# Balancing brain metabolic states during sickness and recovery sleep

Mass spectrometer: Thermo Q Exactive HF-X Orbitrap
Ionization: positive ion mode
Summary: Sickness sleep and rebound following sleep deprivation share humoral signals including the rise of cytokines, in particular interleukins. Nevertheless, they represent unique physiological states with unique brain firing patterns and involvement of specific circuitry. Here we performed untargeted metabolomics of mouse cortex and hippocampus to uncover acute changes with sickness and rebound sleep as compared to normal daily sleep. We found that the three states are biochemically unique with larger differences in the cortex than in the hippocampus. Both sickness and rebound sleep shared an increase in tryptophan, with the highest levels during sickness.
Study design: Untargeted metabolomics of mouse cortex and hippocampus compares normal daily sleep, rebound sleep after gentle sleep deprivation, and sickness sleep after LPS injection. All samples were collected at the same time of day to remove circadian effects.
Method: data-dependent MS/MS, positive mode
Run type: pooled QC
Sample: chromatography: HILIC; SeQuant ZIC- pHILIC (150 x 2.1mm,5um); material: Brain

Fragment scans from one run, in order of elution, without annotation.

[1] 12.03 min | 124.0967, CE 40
1) 83.060;999
2) 96.044;110
3) 107.060;303

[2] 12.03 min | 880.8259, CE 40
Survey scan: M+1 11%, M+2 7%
1) 98.984;71
2) 158.961;217
3) 176.971;999
4) 352.935;495

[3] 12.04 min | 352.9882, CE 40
1) 98.984;161
2) 158.961;528
3) 176.971;999

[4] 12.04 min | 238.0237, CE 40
1) 62.060;999
2) 72.414;74
3) 74.621;86
4) 106.179;69
5) 109.579;59
6) 221.165;64
7) 231.708;114

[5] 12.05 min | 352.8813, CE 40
1) 98.984;136
2) 158.961;471
3) 176.971;999

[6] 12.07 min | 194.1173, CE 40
1) 98.984;138
2) 158.961;559
3) 176.971;999

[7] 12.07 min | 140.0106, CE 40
1) 77.109;320
2) 112.039;291
3) 116.972;999

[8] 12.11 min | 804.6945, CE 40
1) 78.042;811
2) 162.181;815
3) 565.767;834
4) 569.750;999

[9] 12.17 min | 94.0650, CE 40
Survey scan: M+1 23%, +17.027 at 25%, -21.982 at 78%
1) 50.494;15
2) 62.320;14
3) 65.733;15
4) 77.101;16
5) 94.065;999

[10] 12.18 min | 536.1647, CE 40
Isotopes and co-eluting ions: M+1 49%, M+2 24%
1) 73.047;255
2) 91.057;232
3) 149.045;218
4) 164.857;55
5) 167.055;353
6) 201.971;484
7) 202.968;199
8) 219.984;73
9) 223.063;63
10) 225.042;108
11) 239.094;102
12) 266.999;108
13) 281.052;120
14) 283.030;121
15) 298.975;65
16) 299.062;999
17) 304.280;90
18) 344.978;207
19) 359.923;493
20) 360.922;238
21) 415.036;149
22) 503.105;177

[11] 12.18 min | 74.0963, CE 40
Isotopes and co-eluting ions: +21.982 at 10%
1) 56.050;38
2) 74.096;999

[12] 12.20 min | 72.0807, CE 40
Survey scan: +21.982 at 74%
1) 55.054;38
2) 72.081;999

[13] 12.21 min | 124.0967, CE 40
1) 53.925;87
2) 83.060;999
3) 107.060;173

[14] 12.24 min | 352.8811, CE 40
1) 98.984;151
2) 158.961;521
3) 176.971;999

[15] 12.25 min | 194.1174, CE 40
1) 98.984;165
2) 158.961;537
3) 176.971;999

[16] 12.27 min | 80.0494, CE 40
1) 53.039;10
2) 80.049;999

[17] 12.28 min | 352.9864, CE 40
1) 98.984;147
2) 158.961;482
3) 176.971;999

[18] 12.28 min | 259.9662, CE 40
1) 218.941;75
2) 236.950;999

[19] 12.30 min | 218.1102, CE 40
1) 98.984;244
2) 158.960;836
3) 176.971;999

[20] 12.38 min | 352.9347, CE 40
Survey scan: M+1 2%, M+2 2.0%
1) 98.984;140
2) 158.961;421
3) 176.971;999

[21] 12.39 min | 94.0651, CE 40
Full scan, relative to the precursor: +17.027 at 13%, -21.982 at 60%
1) 58.172;15
2) 63.513;14
3) 68.466;14
4) 94.065;999

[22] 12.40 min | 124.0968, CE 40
1) 67.967;89
2) 83.060;999
3) 107.060;202
4) 112.039;109

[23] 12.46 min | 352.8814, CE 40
1) 98.984;154
2) 158.961;511
3) 176.971;999

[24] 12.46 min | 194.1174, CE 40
1) 72.081;43
2) 98.984;160
3) 158.961;520
4) 176.971;999

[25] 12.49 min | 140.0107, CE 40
1) 112.040;999
2) 113.989;684

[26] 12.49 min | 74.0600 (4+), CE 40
1) 50.011;17
2) 56.050;52
3) 56.857;19
4) 57.034;27
5) 70.668;19
6) 74.060;999
7) 88.376;18
8) 91.489;17
9) 94.677;18
10) 102.106;24
11) 256.991;18

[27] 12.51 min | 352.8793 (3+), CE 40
1) 98.984;125
2) 158.961;371
3) 176.971;999

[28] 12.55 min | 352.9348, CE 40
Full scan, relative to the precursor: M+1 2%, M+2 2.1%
1) 98.984;153
2) 158.961;478
3) 176.971;999

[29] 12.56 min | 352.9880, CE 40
1) 98.984;169
2) 158.961;539
3) 176.971;999

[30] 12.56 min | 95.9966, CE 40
1) 68.049;999
2) 84.080;944

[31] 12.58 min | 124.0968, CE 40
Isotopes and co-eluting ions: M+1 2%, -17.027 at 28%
1) 78.981;87
2) 83.060;999
3) 89.059;116
4) 107.060;217

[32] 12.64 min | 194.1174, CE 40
1) 98.984;166
2) 158.961;537
3) 176.971;999

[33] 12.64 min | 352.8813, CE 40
1) 98.984;104
2) 158.961;332
3) 176.971;999

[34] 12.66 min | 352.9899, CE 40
1) 98.984;171
2) 158.961;571
3) 176.971;999

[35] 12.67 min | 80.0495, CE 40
1) 79.002;10
2) 80.025;11
3) 80.049;999

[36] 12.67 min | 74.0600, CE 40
1) 56.050;55
2) 74.060;999

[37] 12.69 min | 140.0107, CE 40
1) 68.910;582
2) 101.954;674
3) 112.039;928
4) 116.972;999

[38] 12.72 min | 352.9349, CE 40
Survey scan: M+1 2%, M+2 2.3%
1) 98.984;130
2) 158.961;490
3) 176.971;999

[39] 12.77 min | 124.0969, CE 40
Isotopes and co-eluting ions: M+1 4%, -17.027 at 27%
1) 83.060;999
2) 107.060;203

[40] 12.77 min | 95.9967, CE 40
1) 62.012;699
2) 67.980;999

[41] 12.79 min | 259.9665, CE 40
1) 218.939;69
2) 236.950;999

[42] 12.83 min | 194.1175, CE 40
1) 72.081;44
2) 98.984;149
3) 158.961;531
4) 176.971;999

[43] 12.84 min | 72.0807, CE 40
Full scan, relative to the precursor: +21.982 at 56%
1) 55.054;19
2) 72.081;999

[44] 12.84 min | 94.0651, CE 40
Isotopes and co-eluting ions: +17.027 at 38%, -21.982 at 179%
1) 66.033;12
2) 94.065;999

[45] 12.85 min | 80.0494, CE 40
1) 53.039;14
2) 80.049;999

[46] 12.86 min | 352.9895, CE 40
1) 98.984;148
2) 158.961;520
3) 176.971;999

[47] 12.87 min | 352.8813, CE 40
1) 98.984;150
2) 158.961;509
3) 176.971;999

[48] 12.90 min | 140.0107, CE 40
1) 55.012;999

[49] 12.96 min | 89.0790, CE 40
1) 61.048;76
2) 71.068;84
3) 72.044;848
4) 72.081;80
5) 89.079;999

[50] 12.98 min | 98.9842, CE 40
1) 71.049;19
2) 80.974;12
3) 82.029;31
4) 98.984;999

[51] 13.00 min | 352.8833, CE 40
1) 98.984;199
2) 158.961;624
3) 176.971;999

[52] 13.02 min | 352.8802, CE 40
1) 98.984;160
2) 158.961;584
3) 176.971;999

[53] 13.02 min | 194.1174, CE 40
1) 72.081;45
2) 98.984;177
3) 158.961;529
4) 176.971;999

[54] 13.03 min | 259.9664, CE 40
1) 218.940;82
2) 236.950;999

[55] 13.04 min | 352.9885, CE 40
1) 98.984;152
2) 158.961;531
3) 176.971;999

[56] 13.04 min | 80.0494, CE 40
1) 71.904;11
2) 80.049;999

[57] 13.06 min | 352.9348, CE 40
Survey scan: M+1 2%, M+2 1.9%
1) 98.984;101
2) 158.961;277
3) 176.971;999

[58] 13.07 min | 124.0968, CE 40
1) 78.062;95
2) 83.060;999
3) 107.060;301

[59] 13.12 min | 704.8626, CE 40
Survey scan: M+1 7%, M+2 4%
1) 98.984;120
2) 158.961;307
3) 176.971;999
4) 352.935;393

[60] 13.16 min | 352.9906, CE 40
1) 98.984;132
2) 158.961;431
3) 176.971;999

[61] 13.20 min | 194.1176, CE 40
1) 72.081;48
2) 98.984;162
3) 158.961;516
4) 176.971;999

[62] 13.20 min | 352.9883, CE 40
1) 98.984;158
2) 158.961;514
3) 176.971;999

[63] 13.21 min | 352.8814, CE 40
1) 98.984;165
2) 158.961;517
3) 176.971;999
